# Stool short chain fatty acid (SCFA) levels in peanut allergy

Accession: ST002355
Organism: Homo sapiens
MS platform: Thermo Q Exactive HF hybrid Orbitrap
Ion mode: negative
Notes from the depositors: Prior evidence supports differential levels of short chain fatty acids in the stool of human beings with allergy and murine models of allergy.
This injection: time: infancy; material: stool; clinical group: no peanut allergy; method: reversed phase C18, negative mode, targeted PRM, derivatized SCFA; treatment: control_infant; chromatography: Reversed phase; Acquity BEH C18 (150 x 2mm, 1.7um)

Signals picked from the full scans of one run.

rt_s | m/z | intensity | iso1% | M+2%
406 | 206.840 | 7.5e3 | - | -
406 | 487.170 | 6.0e3 | - | -
406 | 183.007 | 5.6e3 | - | -
407 | 243.009 | 7.8e3 | - | -
407 | 360.139 | 6.2e3 | - | -
407 | 231.008 | 7.1e3 | - | -
407 | 321.912 | 5.8e3 | - | -
407 | 166.926 | 8.9e3 | - | -
408 | 357.121 | 8.7e3 | - | -
408 | 165.030 | 1.2e4 | - | -
408 | 193.050 | 7.7e3 | - | -
409 | 252.062 | 1.1e4 | - | -
409 | 332.932 | 5.8e3 | - | -
409 | 308.998 | 1.1e4 | - | -
409 | 345.038 | 7.8e3 | - | -
409 | 237.907 | 7.1e3 | - | -
409 | 247.004 | 6.8e3 | - | -
409 | 326.989 | 6.6e3 | - | -
409 | 269.103 | 5.9e3 | - | -
410 | 302.899 | 9.2e3 | - | -
410 | 278.078 | 9.1e3 | - | -
410 | 311.169 | 7.0e3 | - | -
410 | 265.010 | 6.2e3 | - | -
410 | 155.012 | 6.2e3 | - | -
410 | 303.027 | 8.0e3 | - | -
410 | 275.016 | 6.4e3 | - | -
410 | 207.984 | 1.1e4 | - | -
410 | 188.100 | 1.0e4 | - | -
410 | 290.991 | 9.6e3 | - | -
410 | 330.899 | 9.6e3 | - | -
410 | 319.002 | 9.0e3 | - | -
410 | 228.903 | 8.3e3 | - | -
410 | 318.875 | 7.1e3 | - | -
410 | 219.045 | 6.7e3 | - | -
410 | 352.988 | 5.8e3 | - | -
411 | 235.990 | 2.6e4 | - | -
411 | 324.084 | 2.3e4 | - | -
411 | 296.890 | 1.1e4 | - | -
411 | 294.986 | 8.9e3 | - | -
411 | 196.885 | 8.8e3 | - | -
411 | 185.006 | 8.7e3 | - | -
411 | 197.042 | 5.6e3 | - | -
411 | 281.025 | 1.3e4 | - | -
411 | 180.812 | 1.2e4 | - | -
411 | 175.018 | 8.7e3 | - | -
411 | 362.941 | 6.7e3 | - | -
411 | 185.027 | 5.9e3 | - | -
411 | 218.988 | 1.8e4 | - | -
411 | 443.865 | 1.5e4 | - | -
411 | 341.004 | 9.8e3 | - | -
411 | 180.991 | 7.9e3 | - | -
412 | 300.902 | 1.8e4 | - | -
412 | 240.928 | 1.7e4 | - | -
412 | 301.012 | 1.6e4 | - | -
412 | 236.759 | 2.1e4 | - | -
412 | 494.001 | 2.0e4 | - | -
412 | 391.110 | 1.8e4 | - | -
412 | 173.002 | 1.2e4 | - | -
412 | 304.987 | 1.1e4 | - | -
412 | 322.022 | 2.4e4 | - | -
412 | 374.907 | 1.6e4 | - | -
413 | 224.999 | 3.2e4 | - | -
413 | 211.091 | 2.8e4 | - | -
413 | 271.021 | 2.3e4 | - | -
413 | 294.953 | 1.9e4 | - | -
413 | 251.007 | 1.7e4 | - | -
413 | 473.113 | 1.4e4 | - | -
413 | 452.923 | 2.3e4 | - | -
413 | 362.147 | 2.3e4 | - | -
413 | 277.097 | 2.2e4 | - | -
413 | 221.004 | 2.2e4 | - | -
413 | 197.963 | 2.1e4 | - | -
413 | 306.997 | 2.0e4 | - | -
413 | 207.008 | 1.9e4 | - | -
413 | 289.120 | 1.9e4 | - | -
413 | 251.149 | 1.7e4 | - | -
413 | 252.075 | 3.0e4 | - | -
413 | 349.995 | 2.7e4 | - | -
413 | 466.193 | 1.7e4 | - | -
414 | 232.915 | 3.2e4 | - | -
414 | 328.100 | 2.7e4 | - | -
414 | 415.985 | 2.4e4 | - | -
414 | 359.103 | 2.1e4 | - | -
414 | 359.030 | 2.0e4 | - | -
414 | 196.921 | 2.0e4 | - | -
414 | 232.932 | 2.3e4 | - | -
414 | 182.921 | 2.1e4 | - | -
414 | 367.003 | 1.8e4 | - | -
415 | 150.998 | 1.4e4 | - | -
415 | 299.016 | 2.6e4 | - | -
415 | 298.104 | 2.4e4 | - | -
415 | 285.000 | 2.4e4 | - | -
415 | 334.997 | 2.0e4 | - | -
415 | 190.947 | 1.9e4 | - | -
415 | 181.009 | 1.6e4 | - | -
415 | 153.868 | 1.5e4 | - | -
415 | 189.888 | 1.4e4 | - | -
415 | 176.817 | 2.8e4 | - | -
415 | 236.999 | 2.8e4 | - | -
415 | 216.853 | 2.6e4 | - | -
415 | 245.046 | 2.5e4 | - | -
415 | 226.917 | 2.0e4 | - | -
415 | 396.891 | 1.5e4 | - | -
415 | 165.066 | 3.1e4 | - | -
415 | 305.967 | 1.9e4 | - | -
415 | 200.998 | 1.6e4 | - | -
415 | 333.018 | 1.4e4 | - | -
416 | 326.009 | 3.3e4 | - | -
416 | 235.861 | 2.8e4 | - | -
416 | 306.040 | 2.4e4 | - | -
416 | 154.995 | 1.7e4 | - | -
416 | 272.980 | 1.3e4 | - | -
416 | 302.899 | 1.3e4 | - | -
416 | 299.969 | 1.2e4 | - | -
416 | 317.006 | 2.7e4 | - | -
416 | 241.892 | 2.6e4 | - | -
416 | 314.992 | 2.4e4 | - | -
416 | 361.872 | 2.2e4 | - | -
416 | 185.915 | 2.1e4 | - | -
416 | 306.050 | 2.1e4 | - | -
416 | 203.218 | 1.6e4 | - | -
416 | 186.887 | 1.3e4 | - | -
416 | 174.914 | 1.1e4 | - | -
416 | 174.997 | 1.1e4 | - | -
416 | 173.081 | 1.0e4 | - | -
416 | 193.050 | 9.7e3 | - | -
416 | 417.153 | 2.8e4 | - | -
416 | 342.966 | 2.4e4 | - | -
416 | 307.969 | 2.4e4 | - | -
416 | 152.046 | 2.3e4 | - | -
416 | 325.862 | 1.6e4 | - | -
416 | 320.891 | 1.2e4 | - | -
416 | 207.278 | 1.1e4 | - | -
416 | 334.935 | 2.7e4 | - | -
416 | 187.888 | 1.8e4 | - | -
416 | 162.838 | 1.6e4 | - | -
416 | 455.127 | 1.5e4 | - | -
416 | 311.834 | 1.2e4 | - | -
416 | 339.908 | 1.2e4 | - | -
417 | 472.065 | 2.6e4 | - | -
417 | 171.007 | 2.5e4 | - | -
417 | 223.902 | 1.5e4 | - | -
417 | 171.065 | 1.1e4 | - | -
417 | 307.964 | 1.1e4 | - | -
417 | 442.894 | 1.1e4 | - | -
417 | 153.016 | 7.6e3 | - | -
417 | 234.761 | 3.1e4 | - | -
417 | 274.996 | 2.2e4 | - | -
417 | 424.818 | 1.4e4 | - | -
417 | 224.921 | 1.3e4 | - | -
417 | 186.929 | 1.2e4 | - | -
417 | 291.884 | 9.9e3 | - | -
417 | 325.901 | 9.5e3 | - | -
417 | 355.862 | 6.1e3 | - | -
417 | 308.959 | 2.9e4 | - | -
417 | 180.990 | 2.5e4 | - | -
417 | 218.988 | 1.5e4 | - | -
417 | 446.906 | 1.4e4 | - | -
417 | 216.937 | 1.2e4 | - | -
417 | 163.940 | 1.2e4 | - | -
417 | 262.851 | 1.0e4 | - | -
417 | 307.891 | 9.7e3 | - | -
417 | 273.000 | 7.7e3 | - | -
418 | 323.136 | 2.2e4 | - | -
418 | 439.889 | 2.0e4 | - | -
418 | 301.918 | 2.0e4 | - | -
418 | 178.050 | 1.8e4 | - | -
418 | 156.894 | 1.7e4 | - | -
418 | 166.907 | 1.5e4 | - | -
418 | 158.892 | 1.2e4 | - | -
418 | 151.039 | 9.3e3 | - | -
418 | 488.829 | 8.8e3 | - | -
418 | 322.887 | 8.6e3 | - | -
418 | 291.865 | 7.4e3 | - | -
418 | 150.933 | 6.6e3 | - | -
418 | 225.915 | 1.2e4 | - | -
418 | 180.812 | 9.8e3 | - | -
418 | 155.865 | 9.5e3 | - | -
418 | 172.929 | 9.4e3 | - | -
418 | 217.012 | 7.2e3 | - | -
418 | 226.927 | 6.9e3 | - | -
418 | 174.915 | 8.0e3 | - | -
418 | 208.837 | 7.9e3 | - | -
418 | 230.988 | 6.3e3 | - | -
418 | 160.935 | 1.7e4 | - | -
418 | 203.844 | 1.5e4 | - | -
418 | 236.759 | 1.2e4 | - | -
418 | 233.004 | 9.8e3 | - | -
418 | 433.871 | 9.4e3 | - | -
418 | 159.938 | 7.0e3 | - | -
418 | 307.856 | 6.8e3 | - | -
419 | 182.899 | 2.1e4 | - | -
419 | 284.071 | 1.3e4 | - | -
419 | 213.873 | 8.2e3 | - | -
419 | 316.094 | 2.3e4 | - | -
419 | 160.841 | 1.5e4 | - | -
419 | 287.913 | 7.1e3 | - | -
419 | 251.822 | 5.7e3 | - | -
419 | 221.902 | 9.6e3 | - | -
419 | 321.904 | 8.6e3 | - | -
419 | 226.898 | 7.6e3 | - | -
419 | 157.050 | 6.9e3 | - | -
419 | 327.859 | 6.1e3 | - | -
419 | 170.870 | 6.1e3 | - | -
420 | 235.861 | 2.3e4 | - | -
420 | 287.906 | 1.2e4 | - | -
420 | 207.877 | 8.2e3 | - | -
420 | 333.938 | 5.9e3 | - | -
420 | 261.892 | 2.6e4 | - | -
420 | 213.055 | 2.0e4 | - | -
420 | 232.935 | 1.7e4 | - | -
420 | 243.009 | 7.9e3 | - | -
420 | 314.874 | 6.8e3 | - | -
421 | 305.918 | 7.0e3 | - | -
421 | 263.015 | 7.0e3 | - | -
421 | 218.982 | 6.4e3 | - | -
421 | 367.162 | 1.2e4 | - | -
422 | 267.848 | 2.4e4 | - | -
422 | 265.911 | 2.0e4 | - | -
422 | 219.862 | 1.5e4 | - | -
422 | 267.909 | 1.0e4 | - | -
422 | 207.051 | 6.8e3 | - | -
422 | 195.924 | 6.3e3 | - | -
422 | 231.871 | 5.6e3 | - | -
422 | 442.148 | 2.8e4 | 20 | -
422 | 273.918 | 2.0e4 | - | -
422 | 309.870 | 8.8e3 | - | -
422 | 211.830 | 8.0e3 | - | -
422 | 335.100 | 6.3e3 | - | -
422 | 190.993 | 6.0e3 | - | -
422 | 159.065 | 6.0e3 | - | -
422 | 217.013 | 5.7e3 | - | -
422 | 177.865 | 6.7e3 | - | -
422 | 223.000 | 6.6e3 | - | -
423 | 251.822 | 8.6e3 | - | -
423 | 296.144 | 7.6e3 | - | -
423 | 355.020 | 6.8e3 | - | -
423 | 269.103 | 5.9e3 | - | -
423 | 154.014 | 5.8e3 | - | -
423 | 168.835 | 1.4e4 | - | -
423 | 168.991 | 6.1e3 | - | -
423 | 287.089 | 5.7e3 | - | -
423 | 154.898 | 5.7e3 | - | -
424 | 187.873 | 1.4e4 | - | -
424 | 287.913 | 6.5e3 | - | -
424 | 221.024 | 6.4e3 | - | -
424 | 177.040 | 5.9e3 | - | -
424 | 169.048 | 5.8e3 | - | -
424 | 180.812 | 5.7e3 | - | -
424 | 263.889 | 1.9e4 | - | -
424 | 166.926 | 9.7e3 | - | -
424 | 185.006 | 7.6e3 | - | -
424 | 161.002 | 5.6e3 | - | -
424 | 257.919 | 6.5e3 | - | -
425 | 164.897 | 7.1e3 | - | -
425 | 230.909 | 6.8e3 | - | -
425 | 352.872 | 1.1e4 | - | -
425 | 287.045 | 3.3e4 | - | -
425 | 293.126 | 7.6e3 | - | -
425 | 345.864 | 6.2e3 | - | -
425 | 274.020 | 5.8e3 | - | -
425 | 241.039 | 1.7e4 | - | -
425 | 223.028 | 1.1e4 | - | -
425 | 155.931 | 7.3e3 | - | -
425 | 321.912 | 7.0e3 | - | -
425 | 311.016 | 5.8e3 | - | -
426 | 340.079 | 2.2e4 | - | -
426 | 154.990 | 6.0e3 | - | -
426 | 190.993 | 5.8e3 | - | -
426 | 308.052 | 9.9e3 | - | -
426 | 226.900 | 8.0e3 | - | -
426 | 217.013 | 6.0e3 | - | -
426 | 237.907 | 5.7e3 | - | -
426 | 184.897 | 5.8e3 | - | -
426 | 342.825 | 1.0e4 | - | -
427 | 282.110 | 1.7e4 | - | -
427 | 253.861 | 8.5e3 | - | -
427 | 218.853 | 5.7e3 | - | -
427 | 201.932 | 9.9e3 | - | -
427 | 153.868 | 1.2e4 | - | -
427 | 168.980 | 5.8e3 | - | -
427 | 247.924 | 1.2e4 | - | -
427 | 249.964 | 7.6e3 | - | -
427 | 185.081 | 7.2e3 | - | -
427 | 191.019 | 7.1e3 | - | -
428 | 174.997 | 9.9e3 | - | -
428 | 337.889 | 6.9e3 | - | -
428 | 190.993 | 5.8e3 | - | -
428 | 174.914 | 9.2e3 | - | -
428 | 314.851 | 7.3e3 | - | -
428 | 235.862 | 2.3e4 | - | -
428 | 170.832 | 1.9e4 | - | -
428 | 362.147 | 1.7e4 | - | -
428 | 293.885 | 1.7e4 | - | -
428 | 207.877 | 8.5e3 | - | -
428 | 170.985 | 6.3e3 | - | -
429 | 210.983 | 5.8e3 | - | -
429 | 320.904 | 6.3e3 | - | -
430 | 396.180 | 8.4e3 | - | -
430 | 209.920 | 8.3e3 | - | -
430 | 279.010 | 5.7e3 | - | -
431 | 178.993 | 1.8e4 | - | -
431 | 180.041 | 1.1e4 | - | -
431 | 204.993 | 5.9e3 | - | -
431 | 179.841 | 5.7e3 | - | -
431 | 411.855 | 5.7e3 | - | -
431 | 318.875 | 5.8e3 | - | -
431 | 202.997 | 6.2e3 | - | -
431 | 285.037 | 6.1e3 | - | -
431 | 417.001 | 5.7e3 | - | -
432 | 235.991 | 2.4e4 | - | -
432 | 206.840 | 6.8e3 | - | -
432 | 183.007 | 5.7e3 | - | -
433 | 378.215 | 1.4e4 | - | -
433 | 236.002 | 9.8e3 | - | -
433 | 309.880 | 5.9e3 | - | -
433 | 387.010 | 5.8e3 | - | -
433 | 322.997 | 5.7e3 | - | -
433 | 193.050 | 6.0e3 | - | -
433 | 370.887 | 5.8e3 | - | -
433 | 372.903 | 5.7e3 | - | -
434 | 235.849 | 8.5e3 | - | -
434 | 190.993 | 8.4e3 | - | -
434 | 313.012 | 5.9e3 | - | -
434 | 195.003 | 7.4e3 | - | -
434 | 254.892 | 6.1e3 | - | -
434 | 230.900 | 6.1e3 | - | -
434 | 191.019 | 6.5e3 | - | -
434 | 279.010 | 5.9e3 | - | -
435 | 168.980 | 7.1e3 | - | -
435 | 256.846 | 7.0e3 | - | -
435 | 235.851 | 7.2e3 | - | -
435 | 293.126 | 1.4e4 | - | -
435 | 304.917 | 1.1e4 | - | -
436 | 207.051 | 7.1e3 | - | -
436 | 355.862 | 7.3e3 | - | -
436 | 199.097 | 6.4e3 | - | -
436 | 251.864 | 8.5e3 | - | -
436 | 222.911 | 7.8e3 | - | -
436 | 174.998 | 1.1e4 | - | -
436 | 214.144 | 8.6e3 | - | -
437 | 218.988 | 1.5e4 | - | -
437 | 219.845 | 1.1e4 | - | -
437 | 376.163 | 6.7e3 | - | -
437 | 182.064 | 1.8e4 | - | -
437 | 154.991 | 6.1e3 | - | -
437 | 187.941 | 7.9e3 | - | -
437 | 209.920 | 7.6e3 | - | -
438 | 174.998 | 1.1e4 | - | -
438 | 263.015 | 7.1e3 | - | -
438 | 321.912 | 6.8e3 | - | -
438 | 234.052 | 1.1e4 | - | -
438 | 190.993 | 9.6e3 | - | -
438 | 207.877 | 8.7e3 | - | -
438 | 352.988 | 5.9e3 | - | -
438 | 242.875 | 5.8e3 | - | -
438 | 299.919 | 1.7e4 | - | -
438 | 202.997 | 6.3e3 | - | -
438 | 179.045 | 2.2e4 | - | -
439 | 429.860 | 7.4e3 | - | -
439 | 327.859 | 6.0e3 | - | -
439 | 294.110 | 7.4e3 | - | -
439 | 269.845 | 5.6e3 | - | -
439 | 260.044 | 3.0e4 | - | -
439 | 306.050 | 2.2e4 | - | -
439 | 208.837 | 5.6e3 | - | -
439 | 184.897 | 5.6e3 | - | -
439 | 221.024 | 5.6e3 | - | -
440 | 300.074 | 1.2e4 | - | -
440 | 466.220 | 6.4e3 | - | -
440 | 369.019 | 5.8e3 | - | -
440 | 456.191 | 1.1e4 | - | -
440 | 315.833 | 1.0e4 | - | -
440 | 483.210 | 7.0e3 | - | -
440 | 168.991 | 6.7e3 | - | -
440 | 191.019 | 5.7e3 | - | -
440 | 298.087 | 5.7e3 | - | -
441 | 334.068 | 2.1e4 | - | -
441 | 201.906 | 1.1e4 | - | -
441 | 174.914 | 9.2e3 | - | -
441 | 314.851 | 7.8e3 | - | -
441 | 337.889 | 6.0e3 | - | -
441 | 235.861 | 2.3e4 | - | -
441 | 174.998 | 9.8e3 | - | -
442 | 217.013 | 6.7e3 | - | -
442 | 337.013 | 5.6e3 | - | -
442 | 332.121 | 1.6e4 | - | -
442 | 218.963 | 6.2e3 | - | -
442 | 359.140 | 9.9e3 | - | -
442 | 181.011 | 6.9e3 | - | -
443 | 166.926 | 1.1e4 | - | -
443 | 193.932 | 9.4e3 | - | -
443 | 222.899 | 6.2e3 | - | -
443 | 297.000 | 6.0e3 | - | -
443 | 185.027 | 5.6e3 | - | -
444 | 190.993 | 9.0e3 | - | -
444 | 378.215 | 1.1e4 | - | -
444 | 154.991 | 6.6e3 | - | -
444 | 256.985 | 5.8e3 | - | -
445 | 329.839 | 1.6e4 | - | -
